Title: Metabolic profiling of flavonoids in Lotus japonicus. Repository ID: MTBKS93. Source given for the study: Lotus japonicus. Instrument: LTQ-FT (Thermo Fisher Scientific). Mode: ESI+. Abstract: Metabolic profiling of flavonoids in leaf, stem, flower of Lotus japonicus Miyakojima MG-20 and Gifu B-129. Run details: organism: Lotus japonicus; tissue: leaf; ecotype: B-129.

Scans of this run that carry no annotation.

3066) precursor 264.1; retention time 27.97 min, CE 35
102.0, 100

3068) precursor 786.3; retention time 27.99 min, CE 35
322.0, 21; 323.0, 2; 520.9, 2; 605.7, 2; 606.0, 3; 606.3, 4; 639.1, 5; 749.9, 6; 750.2, 4; 750.4, 4; 751.0, 3; 768.1, 100; 769.1, 30

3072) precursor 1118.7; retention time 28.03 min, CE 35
711.2, 27; 778.6, 45; 846.9, 27; 862.4, 28; 888.3, 75; 889.0, 36; 889.2, 29; 932.0, 32; 952.4, 29; 952.7, 28; 969.0, 33; 974.2, 32; 976.6, 32; 1035.8, 38; 1052.2, 45; 1078.5, 31; 1088.8, 28; 1101.3, 100

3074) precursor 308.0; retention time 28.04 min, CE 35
175.0, 16; 179.9, 4; 201.9, 39; 202.8, 3; 208.0, 11; 209.0, 10; 210.0, 3; 222.8, 4; 237.9, 7; 244.0, 100; 245.0, 23; 246.0, 3; 265.8, 71; 266.7, 4; 266.9, 4; 280.0, 95; 280.9, 14; 281.1, 14

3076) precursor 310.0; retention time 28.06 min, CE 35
174.9, 5; 176.9, 7; 201.9, 21; 203.9, 21; 208.0, 7; 209.0, 11; 210.0, 5; 211.0, 6; 244.0, 33; 245.0, 19; 245.9, 78; 246.9, 14; 266.8, 7; 267.8, 69; 268.9, 8; 281.0, 13; 281.9, 100; 282.9, 15

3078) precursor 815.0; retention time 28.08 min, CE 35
241.9, 14; 271.0, 6; 343.9, 25; 345.9, 22; 437.9, 91; 438.9, 27; 439.9, 100; 440.8, 10; 441.0, 7; 441.9, 30; 455.5, 9; 457.5, 7; 531.7, 8; 532.0, 13; 533.9, 16; 617.1, 8; 619.0, 11; 795.1, 6

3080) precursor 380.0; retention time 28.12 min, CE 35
309.9, 10; 310.9, 45; 311.9, 100; 312.9, 12

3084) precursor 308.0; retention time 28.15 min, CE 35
174.9, 14; 180.0, 4; 180.2, 3; 201.9, 34; 203.0, 5; 208.0, 10; 209.0, 11; 222.8, 3; 237.9, 5; 244.0, 99; 244.9, 20; 245.1, 23; 246.0, 3; 265.9, 69; 266.9, 7; 279.9, 100; 280.9, 14; 281.9, 3

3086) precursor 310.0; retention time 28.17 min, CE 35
174.9, 6; 176.8, 10; 202.0, 12; 203.9, 24; 208.0, 6; 209.0, 8; 210.1, 7; 211.0, 6; 244.0, 35; 245.0, 21; 246.0, 68; 246.9, 18; 266.9, 10; 267.9, 63; 268.9, 10; 280.9, 11; 281.9, 100; 282.9, 12

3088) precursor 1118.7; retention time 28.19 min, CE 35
372.9, 34; 398.0, 29; 609.2, 37; 644.9, 26; 665.1, 31; 880.4, 32; 889.5, 45; 942.8, 27; 976.8, 29; 995.5, 28; 1013.5, 26; 1059.4, 33; 1073.5, 29; 1092.8, 35; 1094.7, 40; 1098.8, 27; 1101.1, 39; 1101.5, 100

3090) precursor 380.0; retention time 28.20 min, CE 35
309.9, 10; 310.9, 41; 311.9, 100; 312.8, 12

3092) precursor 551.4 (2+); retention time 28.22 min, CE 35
210.0, 15; 287.0, 26; 324.0, 97; 325.1, 24; 494.7, 37; 532.2, 15; 542.1, 25; 575.4, 16; 621.7, 16; 631.8, 28; 632.4, 26; 676.3, 35; 690.2, 45; 701.3, 20; 778.2, 100; 779.3, 47; 859.3, 17; 988.3, 19
